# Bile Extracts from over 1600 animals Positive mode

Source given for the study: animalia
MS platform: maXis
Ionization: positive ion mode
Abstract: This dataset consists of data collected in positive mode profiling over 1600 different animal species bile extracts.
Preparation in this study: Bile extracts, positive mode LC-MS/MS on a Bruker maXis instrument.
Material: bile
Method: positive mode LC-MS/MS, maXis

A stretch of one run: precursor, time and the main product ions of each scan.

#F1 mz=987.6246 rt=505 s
871.6556 24
872.6096 16
872.6544 17
889.6548 89
890.6643 37
891.6508 14
907.6674 100
908.5942 14
908.6703 82
909.6808 17

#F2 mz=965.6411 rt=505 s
381.3130 100
382.3097 22
397.3076 36
399.3246 91
400.3264 20
415.3190 48
479.2755 22
795.6308 24
813.6441 27
831.6512 19

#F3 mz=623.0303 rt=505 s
331.9526 15
393.9677 27
415.9699 18
455.9857 25
475.9972 22
477.9862 39
540.0042 99
540.9974 15
558.0143 34
623.0331 100

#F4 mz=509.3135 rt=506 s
211.0988 4
226.9559 5
256.2623 8
397.3046 5
441.8813 10
443.2632 4
506.3596 4
507.3674 9
507.3999 7
509.3148 100

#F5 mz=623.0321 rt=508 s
331.9549 22
393.9718 22
413.9792 14
415.9749 16
455.9920 23
475.9915 23
477.9915 36
540.0073 100
558.0167 36
623.0319 83

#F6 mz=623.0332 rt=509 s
393.9717 22
413.9761 17
415.9673 14
455.9790 14
475.9816 16
477.9832 30
540.0081 100
541.0139 12
558.0175 33
623.0356 84

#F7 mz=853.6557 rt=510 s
149.1329 14
253.1942 47
255.2020 14
271.2082 36
351.3033 99
352.3040 32
369.3102 100
370.3184 37
395.2892 43
413.2993 30

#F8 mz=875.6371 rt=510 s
184.0618 5
184.8916 4
200.9464 6
226.9502 4
305.9949 4
400.8368 5
435.3367 4
441.2955 6
459.3706 4
875.6392 100

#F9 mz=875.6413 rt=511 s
184.0718 4
200.9556 5
226.9510 8
441.2808 3
453.3472 3
461.3560 4
603.4994 3
745.4876 4
873.1219 4
875.6364 100

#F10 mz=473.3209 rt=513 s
102.0057 3
123.1218 2
163.1177 3
200.9570 5
315.3141 2
470.4593 3
471.3068 16
471.3784 2
471.4585 3
473.3244 100

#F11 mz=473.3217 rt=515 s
150.0493 2
183.0836 2
184.8957 2
200.9190 2
200.9534 3
271.0014 2
471.2429 5
471.3051 16
471.4104 2
473.3224 100

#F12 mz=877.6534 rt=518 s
184.0780 8
226.9551 7
397.3234 8
441.2655 6
441.2918 11
455.3078 11
456.3204 8
605.2841 6
875.6374 33
877.6528 100

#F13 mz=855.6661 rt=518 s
253.1993 22
351.3057 100
352.3075 35
369.3155 82
370.3242 23
397.2876 35
397.3130 35
415.3147 18
441.2927 71
783.6301 24

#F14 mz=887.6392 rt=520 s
226.9492 2
363.3079 2
364.3076 2
397.3110 8
398.3172 5
441.2989 3
473.3186 6
577.2808 2
885.6215 2
887.6414 100

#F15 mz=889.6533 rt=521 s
226.9518 1
473.3255 1
887.6396 11
889.6539 100

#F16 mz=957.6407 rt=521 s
226.9565 6
859.6425 5
887.6351 7
889.5279 13
889.6521 100
890.6553 58
891.6700 20
911.6288 8
912.6509 5
957.6321 12

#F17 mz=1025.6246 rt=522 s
109.1078 4
226.9526 5
887.6307 10
888.6341 6
889.6583 100
890.6633 66
891.6247 9
891.6656 17
892.6385 4
1025.6240 5

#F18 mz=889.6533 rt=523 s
473.3229 1
887.4908 1
887.6359 5
889.6535 100

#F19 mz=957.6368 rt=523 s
184.0755 6
859.6449 15
887.6356 9
888.6456 6
889.6589 100
890.5452 9
890.6619 71
891.6633 16
892.6666 5
957.6354 11

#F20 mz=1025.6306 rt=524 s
226.9520 16
473.3179 9
889.4906 9
889.5850 24
889.6605 100
890.3563 9
890.5300 10
890.6537 47
891.6277 13
1021.5135 10

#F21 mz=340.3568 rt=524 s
100.0791 3
114.0975 4
135.1210 4
144.1437 4
167.1411 3
219.2109 5
228.2347 5
242.2458 3
265.2502 4
340.3524 100

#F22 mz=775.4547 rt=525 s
95.0896 4
158.9633 4
184.0297 4
184.0714 14
200.9507 11
245.1505 4
269.1618 5
289.1886 5
336.9290 4
775.4643 100

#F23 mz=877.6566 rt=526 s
184.0717 3
200.9564 3
226.9550 3
336.9373 2
363.2958 3
381.3104 3
382.3120 2
421.2942 2
469.3171 2
877.6547 100

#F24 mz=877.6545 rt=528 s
200.9597 2
226.9526 2
271.2029 2
336.8929 2
363.3033 4
381.3105 2
433.3661 3
469.3235 6
875.6525 2
877.6567 100

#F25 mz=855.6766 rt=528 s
241.1964 21
253.1967 24
351.3037 100
352.3047 36
369.3131 61
397.3111 55
765.6216 25
766.6272 16
783.6412 23
784.6307 20

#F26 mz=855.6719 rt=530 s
351.3036 100
352.3178 22
369.3095 49
370.2966 16
370.3253 18
397.3050 53
415.3215 22
765.6212 20
766.6354 14
783.6246 23

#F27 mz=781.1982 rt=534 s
158.9678 3
184.0727 28
225.0342 3
226.9508 2
301.0631 2
355.0722 4
373.1009 2
577.2740 4
578.2769 3
781.1882 100

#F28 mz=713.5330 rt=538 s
184.0782 11
216.9242 8
226.9534 9
473.3134 15
528.4567 11
575.2642 10
577.2394 10
711.4280 10
711.5442 9
713.5361 100

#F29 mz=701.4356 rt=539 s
158.9693 13
184.0745 49
226.9505 26
294.9398 6
362.9242 5
495.2532 6
495.3099 19
496.3119 8
563.2821 9
701.4293 100

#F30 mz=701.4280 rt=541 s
158.9677 10
184.0734 34
200.9541 7
226.9532 41
495.2959 17
496.3092 11
563.2610 7
645.3702 5
699.5563 5
701.4335 100

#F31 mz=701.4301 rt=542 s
158.9664 9
184.0751 18
226.9479 21
376.2441 5
495.3024 9
563.2775 6
629.3388 5
645.3644 15
646.3517 4
701.4294 100

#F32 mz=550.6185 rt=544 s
216.9234 7
218.9145 11
226.9277 5
226.9502 5
299.3475 8
473.3175 5
493.3007 11
547.4256 7
548.4282 10
550.6226 100

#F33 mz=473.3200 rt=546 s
109.0712 3
178.0861 4
184.8957 4
200.9482 6
471.3066 30
473.3171 100

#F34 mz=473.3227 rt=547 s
134.9985 2
165.1091 3
165.1404 3
178.0862 6
200.9519 9
205.1227 3
335.9866 3
471.2675 6
471.3079 10
473.3224 100

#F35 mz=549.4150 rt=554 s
142.9397 43
213.0055 15
355.2854 15
356.2878 18
383.2976 31
475.3833 15
495.2876 15
547.2725 16
547.4277 100
549.4227 56

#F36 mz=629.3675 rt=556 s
216.9215 7
226.9517 8
443.3079 5
493.2880 13
494.2826 7
495.2974 51
561.2744 9
563.2734 6
627.3711 7
629.3729 100

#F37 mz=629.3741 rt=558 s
158.9644 8
226.9567 9
461.3242 8
493.2571 19
493.2939 29
494.2972 12
495.3057 89
496.3181 10
563.2636 13
629.3681 100

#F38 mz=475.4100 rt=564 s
132.9903 6
133.9839 5
135.0029 22
200.9532 9
360.3380 5
472.3195 6
473.2133 6
473.3226 100
473.4323 11
475.4116 17

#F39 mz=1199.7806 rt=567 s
140.9787 2
621.2573 2
729.2714 1
731.4475 1
1197.7552 7
1197.8214 4
1199.7803 100

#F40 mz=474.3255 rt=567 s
119.0946 55
200.9594 94
470.5631 56
471.3009 98
471.3658 68
472.3040 100

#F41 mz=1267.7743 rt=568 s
1199.4116 5
1199.5598 7
1199.6083 9
1199.7747 100
1200.4941 8
1200.6271 12
1200.7888 76
1201.6731 5
1201.7745 32
1202.7911 11

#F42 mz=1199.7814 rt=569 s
218.0452 2
226.9571 4
420.8524 2
1197.7750 8
1199.7800 100

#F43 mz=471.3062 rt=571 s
135.0055 37
184.8922 12
200.9454 45
269.0049 12
469.2790 13
471.3050 100

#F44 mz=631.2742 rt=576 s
158.9648 29
226.9536 100
493.2827 38
494.2993 16
495.3002 70
496.2700 10
496.3086 15
563.2370 9
563.2756 16
563.3051 15

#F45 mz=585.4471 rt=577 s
144.0374 6
158.9677 13
210.0686 5
226.9532 10
243.9039 6
283.9685 6
519.4929 6
529.3879 7
583.5021 9
585.4484 100

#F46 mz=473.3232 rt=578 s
134.9990 3
158.9597 3
199.1413 2
200.9202 3
200.9570 11
418.8131 2
471.3059 15
473.3210 100

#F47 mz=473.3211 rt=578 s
131.0766 4
135.0006 10
158.9646 8
200.9205 4
200.9476 10
226.9564 4
270.9814 4
471.2409 4
471.3090 20
473.3221 100

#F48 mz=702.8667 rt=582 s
158.9661 23
226.9166 10
226.9501 100
294.9450 5
362.9121 6
495.3005 16
496.3090 10
632.2881 5
645.3540 14
646.3763 5

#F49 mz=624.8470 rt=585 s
158.9631 10
216.9242 23
218.9151 10
226.9554 24
475.9952 7
477.9905 13
539.9943 17
558.0176 8
622.0220 100
623.0338 16

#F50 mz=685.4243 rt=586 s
158.9486 1
158.9718 1
195.0939 1
216.9194 2
218.9248 1
226.9521 3
495.2992 1
683.4461 1
683.5089 1
685.4327 100

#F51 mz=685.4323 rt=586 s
685.1967 1
685.4327 100

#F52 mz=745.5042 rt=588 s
175.0408 5
184.0758 5
200.9545 13
533.3012 5
685.4308 100
686.2778 6
686.3452 7
686.4331 50
687.4344 18
688.4448 6

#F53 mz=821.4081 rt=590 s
685.4335 100
686.4330 39
687.4434 11
726.4675 3

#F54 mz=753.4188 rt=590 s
495.2692 3
551.3336 4
607.3980 2
663.4538 3
685.4326 100
686.2845 2
686.4399 51
687.4335 14
688.4348 3
703.4368 2

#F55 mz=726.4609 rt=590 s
685.4319 100
686.4361 45
687.4410 10

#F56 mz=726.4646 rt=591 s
685.4354 100
686.4387 44
687.4443 10

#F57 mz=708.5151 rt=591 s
439.2051 21
495.2599 100
496.2605 24
551.3267 95
552.3239 26
607.3950 55
608.3959 38
663.4467 43
664.4390 14
665.4706 16

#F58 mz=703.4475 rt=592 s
142.9433 9
158.9644 26
226.9497 100
362.9256 13
430.9249 8
495.2739 11
496.3237 14
701.4199 7
701.5425 6
701.5889 7

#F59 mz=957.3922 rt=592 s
158.9655 34
159.9669 5
216.9189 4
226.9525 100
227.9565 7
294.9383 15
299.1803 17
685.4390 27
686.4433 10
955.7443 5

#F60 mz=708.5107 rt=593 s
200.9543 26
439.2096 20
495.2656 100
496.2658 24
551.3206 79
552.3278 21
607.3870 71
608.3900 44
663.4451 31
664.4723 24

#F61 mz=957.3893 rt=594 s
158.9644 21
226.9515 100
227.9485 7
294.2263 4
294.9353 11
299.1808 15
362.9234 5
685.3478 5
685.4349 21
686.4389 13

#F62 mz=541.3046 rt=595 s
135.0068 23
200.9531 24
282.2798 5
493.2844 43
494.2820 17
495.1005 5
495.3045 100
496.2545 6
496.3023 40
497.3068 6

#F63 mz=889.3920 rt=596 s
158.9663 61
216.9181 16
226.9528 100
229.0620 13
685.3347 12
685.4162 45
686.3999 16
686.4397 19
824.6548 10
887.6903 10

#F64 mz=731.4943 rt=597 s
158.9694 6
226.9514 13
685.4255 4
686.2991 3
686.4367 71
687.3092 6
687.4391 100
688.4463 25
689.4287 4
728.4762 3

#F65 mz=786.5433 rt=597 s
124.0863 100
125.0953 13
135.0197 7
158.9662 14
184.0669 12
200.9532 11
226.9299 11
226.9543 20
465.8175 9
551.3316 9

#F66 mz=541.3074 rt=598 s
135.0063 11
200.9522 27
284.2927 5
311.2955 6
493.2911 40
494.2929 18
495.3076 100
496.2221 6
496.3058 30
497.3037 5

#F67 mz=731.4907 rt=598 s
158.9624 3
226.9530 17
685.4409 4
686.2860 4
686.4380 63
687.2634 7
687.4443 100
688.4440 28
689.4441 5
728.4951 3

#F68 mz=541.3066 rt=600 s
135.0090 9
200.9546 23
284.2937 7
311.2888 5
493.2151 5
493.2731 16
494.2940 12
495.3015 100
496.3054 38
497.3131 4

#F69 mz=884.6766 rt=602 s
158.9658 9
200.9562 10
216.9261 14
226.9545 17
270.9749 20
294.9380 7
343.8896 5
352.8905 11
685.4357 8
884.6857 100

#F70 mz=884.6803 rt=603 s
158.9690 12
175.0387 6
200.9492 11
216.9238 9
226.9515 28
270.9743 13
336.9291 7
362.9241 7
474.9524 6
884.6811 100

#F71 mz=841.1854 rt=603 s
158.9679 20
179.0830 5
200.9510 11
216.9228 5
226.9515 100
294.9365 12
362.9091 15
430.9118 14
839.0094 6
839.1690 16

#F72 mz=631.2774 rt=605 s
158.9661 45
226.9528 100
294.9448 8
493.2928 38
494.3000 17
495.3019 85
496.3149 24
561.2892 8
563.2095 8
563.3017 18

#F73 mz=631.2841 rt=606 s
158.9616 41
226.9536 100
493.2823 28
494.2941 8
495.3028 77
496.3079 40
561.2402 7
563.2980 8
564.2883 7
629.5491 9

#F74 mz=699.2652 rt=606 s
158.9645 21
226.9040 12
226.9520 100
493.2912 29
495.2452 12
495.3010 65
496.2955 13
496.3230 16
561.2773 11
631.2657 12

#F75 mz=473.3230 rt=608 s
132.9949 4
135.0042 15
158.9594 7
162.0556 4
166.9789 4
200.9524 17
347.1207 4
471.2900 23
471.3206 16
473.3208 100

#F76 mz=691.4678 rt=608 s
158.9655 6
200.9516 8
216.0780 21
216.9240 16
226.9533 28
482.2779 8
482.3713 100
483.3810 35
484.3666 6
688.4506 6

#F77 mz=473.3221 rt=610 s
135.0041 15
158.9693 5
200.9572 8
270.9627 5
471.3135 14
473.3247 100

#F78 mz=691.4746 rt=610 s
200.9535 18
216.0553 13
216.0773 22
216.9227 36
226.9511 52
482.3752 100
483.3748 40
484.3828 11
688.4408 11
688.4748 11

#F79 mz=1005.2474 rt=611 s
226.9526 43
243.9475 9
294.9374 8
362.9205 14
396.8652 9
430.9156 15
631.2848 16
1003.0154 11
1003.2479 100
1005.2587 82

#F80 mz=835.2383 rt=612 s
158.9644 15
226.9523 100
362.9228 29
430.9042 11
495.3116 22
496.3086 10
561.2779 9
563.2639 16
563.2979 11
631.2850 21

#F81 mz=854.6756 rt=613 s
200.9477 8
226.9189 9
226.9499 37
270.9873 8
294.9358 12
310.9273 8
430.8966 11
583.4413 10
584.4679 8
854.6701 100

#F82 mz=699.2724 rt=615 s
158.9653 38
200.9526 10
226.9504 100
493.2887 29
494.2844 10
495.3025 58
496.3073 25
561.2621 7
563.2839 19
631.2816 9

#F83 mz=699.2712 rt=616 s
158.9680 39
226.9126 18
226.9535 100
493.2919 19
495.3040 50
496.3091 17
561.2764 19
563.2925 22
564.3066 10
631.2800 14

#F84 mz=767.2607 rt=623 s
158.9682 27
226.9517 100
294.9379 9
362.9225 15
493.3011 14
495.3062 26
496.3099 14
563.2922 13
631.2749 14
632.2824 8

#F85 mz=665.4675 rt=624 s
158.9693 30
200.9506 10
226.9520 64
441.2180 18
497.1958 7
497.2295 12
497.2795 44
498.2778 18
663.5252 9
665.4645 100

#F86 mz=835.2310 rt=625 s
158.9604 14
226.9513 100
362.9292 19
430.9183 7
495.2996 20
496.3062 7
561.2736 7
563.2964 8
631.2717 15
632.2850 9

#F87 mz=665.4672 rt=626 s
158.9627 29
200.9521 11
226.9113 8
226.9524 61
294.9335 10
441.2220 7
497.2803 37
498.2803 13
663.4694 7
665.4617 100

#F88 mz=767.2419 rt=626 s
158.9658 21
226.9529 100
294.9361 9
362.9159 14
493.2946 10
495.2988 32
496.2969 11
561.2819 9
563.2872 15
631.2693 8

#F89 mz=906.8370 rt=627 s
158.9607 7
218.9243 8
226.9521 100
294.9142 8
294.9357 12
362.9296 40
430.9112 21
498.9004 8
563.3054 9
631.2764 15

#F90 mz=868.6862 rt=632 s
158.9406 6
158.9713 9
200.9550 12
226.9523 100
270.9860 12
362.9306 11
392.8949 6
430.8879 9
730.1801 6
868.6863 85

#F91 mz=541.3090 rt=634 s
135.0019 15
200.9526 21
311.2927 8
336.9302 4
493.2895 46
494.2918 12
495.3070 100
496.2203 4
496.3103 30
497.3020 8

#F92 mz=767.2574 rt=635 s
158.9687 18
226.9516 100
362.9242 8
493.2839 11
495.3085 32
496.3014 12
561.2740 7
563.2953 9
631.2566 13
631.2913 10

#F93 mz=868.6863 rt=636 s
135.0009 6
158.9665 16
200.9530 7
226.9069 10
226.9510 86
270.9721 6
294.9187 5
294.9482 6
362.9245 21
868.6884 100

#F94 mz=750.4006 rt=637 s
134.9985 5
158.9642 10
216.9233 8
226.9500 15
709.2604 12
709.3795 100
710.3792 39
711.3812 50
712.3677 16
750.4009 6

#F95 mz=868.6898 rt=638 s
135.0037 6
158.9630 13
200.9550 7
226.9520 50
294.9280 10
362.9233 9
430.8836 7
495.3232 6
596.2323 5
868.6822 100

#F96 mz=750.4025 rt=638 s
158.9672 10
226.9532 22
709.2732 12
709.3770 100
710.2748 8
710.3786 61
711.2642 9
711.3798 43
712.3237 9
712.3732 9

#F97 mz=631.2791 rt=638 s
158.9683 41
226.9518 100
493.2893 26
494.3004 9
495.2381 8
495.3060 59
496.3076 29
497.3121 8
563.2913 7
629.4997 7

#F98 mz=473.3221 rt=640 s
132.9894 5
134.9735 4
135.0081 13
158.9688 4
200.9532 17
204.9912 8
222.9919 4
275.0907 4
471.3074 26
473.3221 100

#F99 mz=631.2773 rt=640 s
158.9651 45
226.8951 10
226.9510 100
493.2857 39
495.2290 8
495.3041 74
496.3194 25
561.2838 9
563.2937 8
629.5449 10

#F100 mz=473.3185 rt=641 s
135.0026 19
200.9545 8
212.9977 3
471.2432 3
471.3038 17
473.3200 100
